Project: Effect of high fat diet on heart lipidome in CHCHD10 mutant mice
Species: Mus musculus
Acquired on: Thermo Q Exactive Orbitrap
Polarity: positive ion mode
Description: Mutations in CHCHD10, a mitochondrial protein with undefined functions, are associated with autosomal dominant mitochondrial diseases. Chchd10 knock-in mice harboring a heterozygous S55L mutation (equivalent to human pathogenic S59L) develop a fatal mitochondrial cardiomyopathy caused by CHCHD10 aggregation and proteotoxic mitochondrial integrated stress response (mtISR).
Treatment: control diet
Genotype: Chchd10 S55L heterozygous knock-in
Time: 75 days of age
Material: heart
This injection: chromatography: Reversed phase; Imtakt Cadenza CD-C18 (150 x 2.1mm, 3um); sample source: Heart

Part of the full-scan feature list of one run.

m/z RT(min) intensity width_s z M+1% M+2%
800.6161 21.04 2.0e6 13 - - -
756.6338 21.04 6.9e5 12 - - -
624.6009 21.04 4.4e5 6 - - -
681.6864 21.04 3.7e5 7 1 50 -
932.6928 21.04 3.0e5 12 - - -
918.6951 21.04 2.8e5 11 - - -
664.6240 21.04 2.8e5 12 - - -
693.5411 21.06 4.8e6 9 1 44 11
667.5265 21.06 4.6e6 12 1 47 -
806.6048 21.06 2.3e6 9 1 54 -
709.5166 21.06 1.5e6 11 1 48 -
758.6022 21.06 1.5e6 23 1 41 -
600.5200 21.06 1.4e6 13 - - -
683.5006 21.06 1.4e6 12 1 46 -
629.5118 21.06 1.0e6 19 - - -
909.7072 21.06 1.0e6 13 1 71 -
828.5885 21.06 6.8e5 8 1 69 -
878.6980 21.06 5.1e5 9 1 57 -
782.6485 21.06 4.4e5 15 1 50 -
1182.1076 21.06 4.4e5 5 1 77 -
758.6417 21.06 4.1e5 15 - - -
645.4863 21.06 3.2e5 15 - - -
770.5663 21.08 2.3e6 9 1 47 -
650.5712 21.08 1.6e6 11 1 37 16
632.5974 21.08 1.4e6 18 1 40 -
612.5916 21.08 1.1e6 14 1 47 92
818.5633 21.08 9.2e5 13 1 43 -
894.6932 21.08 8.3e5 11 1 56 -
655.5267 21.08 8.0e5 8 1 46 -
1145.1247 21.08 5.1e5 5 1 70 -
651.5523 21.08 3.2e5 8 - - -
389.3046 21.08 3.0e5 6 - - -
724.6083 21.08 2.8e5 21 - - -
653.5532 21.10 4.8e6 25 1 30 -
796.5823 21.10 4.2e6 12 1 50 -
603.5225 21.10 2.1e6 9 1 44 -
282.2788 21.10 7.8e5 11 - - -
671.5562 21.10 7.5e5 11 1 56 -
720.6717 21.10 5.0e5 9 1 50 -
931.6888 21.10 4.8e5 12 - - -
745.6220 21.10 4.8e5 8 - - -
812.5554 21.10 4.5e5 11 1 60 -
634.5751 21.10 4.0e5 13 - - -
1167.1078 21.10 3.3e5 5 - - -
633.5798 21.10 3.1e5 12 - - -
381.2994 21.10 3.1e5 12 - - -
693.6599 21.10 2.8e5 6 - - -
638.6553 21.12 5.5e6 9 1 39 9
1130.1254 21.12 4.4e6 7 1 89 32
588.5510 21.12 3.7e6 11 1 17 -
624.6418 21.12 3.2e6 8 1 40 10
837.6797 21.12 3.0e6 11 1 44 15
609.6042 21.12 2.6e6 9 1 28 -
1152.1074 21.12 1.9e6 8 1 81 39
631.4906 21.12 1.6e6 11 1 37 -
982.7157 21.12 1.6e6 9 1 64 21
960.7332 21.12 1.5e6 9 1 66 27
610.6270 21.12 1.5e6 8 1 49 -
310.3102 21.12 8.5e5 8 - - -
852.6837 21.12 8.1e5 12 1 65 -
647.4644 21.12 6.0e5 11 1 61 -
764.6403 21.12 5.5e5 21 1 48 -
744.5896 21.12 5.4e5 13 1 54 -
893.6807 21.12 4.4e5 9 - - -
674.4831 21.12 3.6e5 16 - - -
769.4222 21.12 3.2e5 7 - - -
623.6193 21.14 2.5e6 12 - - -
824.6154 21.14 2.3e6 9 - - -
698.5923 21.14 9.9e5 21 - - -
1158.7838 21.14 6.9e5 8 1 79 32
1136.8010 21.14 6.8e5 9 1 60 -
1171.1407 21.14 5.2e5 6 1 98 -
623.5005 21.14 4.0e5 11 - - -
1193.1216 21.14 3.2e5 6 1 84 -
810.6822 21.15 6.3e6 9 1 51 14
628.5635 21.15 5.5e6 9 1 40 9
792.6686 21.15 1.9e6 8 1 52 17
848.6383 21.15 1.3e6 8 1 50 -
618.5450 21.15 7.0e5 8 1 34 -
658.5098 21.15 6.9e5 18 - - -
650.6176 21.15 4.3e5 12 - - -
707.7020 21.15 3.7e5 7 - - -
630.6176 21.15 3.4e5 9 - - -
651.6221 21.15 3.1e5 6 - - -
718.5733 21.17 3.2e5 5 - - -
827.6990 21.19 5.1e6 16 1 59 16
804.6467 21.19 4.0e6 11 1 52 -
699.5958 21.19 4.7e5 20 - - -
830.6622 21.21 5.7e6 15 1 59 -
800.6530 21.21 8.7e5 12 - - -
849.6809 21.21 8.6e5 11 1 53 -
822.6224 21.23 1.9e6 6 1 55 -
811.6647 21.23 1.5e6 6 1 57 -
683.5228 21.23 9.5e5 6 1 62 -
880.6776 21.23 8.5e5 9 1 67 -
654.5797 21.23 3.8e5 16 - - -
766.6547 21.25 3.6e6 8 1 55 19
839.6381 21.25 2.7e6 8 - - -
833.7095 21.25 2.1e6 9 1 58 18
908.6428 21.25 1.5e6 8 1 43 -
